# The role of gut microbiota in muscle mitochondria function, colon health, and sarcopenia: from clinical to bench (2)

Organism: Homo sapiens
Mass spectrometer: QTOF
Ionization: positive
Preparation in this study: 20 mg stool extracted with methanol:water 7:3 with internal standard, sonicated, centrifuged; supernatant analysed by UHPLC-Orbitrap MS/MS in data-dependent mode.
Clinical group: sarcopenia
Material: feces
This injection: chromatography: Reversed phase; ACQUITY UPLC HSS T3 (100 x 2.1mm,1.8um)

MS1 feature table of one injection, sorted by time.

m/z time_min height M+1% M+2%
205.1 11.57 5.3e2 - -
455.3 11.59 1.3e3 34 -
415.3 11.59 1.3e3 25 22
185.1 11.61 9.5e2 - -
418.3 11.62 4.3e2 - -
663.5 11.65 3.9e2 - -
334.3 11.68 9.0e2 - -
395.3 11.68 5.1e2 - -
613.4 11.70 3.8e2 - -
501.4 11.72 1.2e3 32 -
413.3 11.72 3.9e2 - -
399.3 11.72 3.1e2 - -
531.4 11.72 3.0e2 - -
499.3 11.74 7.6e2 - -
469.3 11.75 1.9e3 31 -
462.4 11.75 2.9e2 - -
482.4 11.76 4.4e2 - -
429.3 11.77 1.0e3 - -
413.3 11.77 7.4e2 - -
496.4 11.77 3.3e2 - -
441.3 11.78 6.4e2 - -
584.5 11.78 2.7e2 - -
556.4 11.79 3.2e2 - -
452.4 11.79 2.5e2 - -
540.4 11.82 3.2e2 - -
443.4 11.83 2.4e3 24 -
483.3 11.83 1.2e3 39 -
438.4 11.92 3.3e2 - -
600.4 11.93 2.7e2 - -
284.3 11.93 2.6e2 - -
87.0 11.94 3.5e2 - -
425.3 11.97 3.6e2 - -
588.3 11.97 2.8e2 - -
496.4 12.00 2.7e2 - -
529.9 12.03 1.3e3 - -
570.9 12.03 7.8e2 - -
159.0 12.03 4.1e2 - -
130.2 12.04 5.6e2 - -
469.3 12.06 8.8e2 - -
531.4 12.06 3.5e2 - -
108.0 12.07 1.6e3 - -
80.9 12.07 9.8e2 - -
485.4 12.07 1.5e3 24 -
229.1 12.07 3.4e2 - -
245.0 12.08 6.4e2 - -
367.0 12.10 2.1e3 - -
531.0 12.10 1.3e3 - -
501.3 12.11 4.4e2 - -
247.0 12.12 1.6e3 - -
405.0 12.12 1.3e3 - -
279.0 12.12 9.2e2 - -
503.0 12.12 8.2e2 - -
141.0 12.13 5.5e2 - -
399.0 12.14 2.0e3 29 -
282.0 12.14 1.2e3 - -
159.0 12.14 1.1e3 - -
83.0 12.14 9.9e2 - -
481.0 12.14 9.6e2 - -
579.0 12.14 9.4e2 - -
436.9 12.14 4.6e2 - -
557.0 12.15 1.2e3 - -
187.1 12.15 1.0e3 - -
354.9 12.15 6.6e2 - -
512.9 12.15 4.3e2 - -
343.0 12.15 3.7e2 - -
457.3 12.16 8.5e2 - -
103.0 12.16 6.1e2 - -
576.9 12.16 3.7e2 - -
261.0 12.17 1.6e3 - -
730.9 12.17 1.5e3 - -
159.0 12.17 1.4e3 - -
654.9 12.17 1.4e3 - -
315.0 12.17 1.2e3 - -
590.9 12.17 8.0e2 - -
316.0 12.17 7.4e2 - -
418.9 12.17 7.3e2 - -
175.0 12.17 6.6e2 - -
434.9 12.17 5.1e2 - -
812.9 12.17 4.4e2 - -
493.9 12.17 4.4e2 - -
888.9 12.17 4.0e2 - -
592.9 12.17 3.0e2 - -
432.9 12.17 1.3e3 - -
532.9 12.17 4.1e2 - -
200.0 12.17 3.3e2 - -
160.0 12.18 1.5e3 - -
276.9 12.18 1.1e3 - -
356.9 12.19 6.6e2 - -
199.0 12.19 6.4e2 - -
374.9 12.20 5.6e2 - -
358.9 12.20 3.3e2 - -
381.3 12.23 5.2e2 - -
436.9 12.24 5.2e2 - -
159.0 12.25 8.2e2 - -
456.9 12.26 3.7e2 - -
279.0 12.29 4.5e2 - -
272.9 12.32 4.6e2 - -
105.0 12.34 1.2e3 - -
89.1 12.39 4.9e2 - -
80.9 12.39 4.1e2 - -
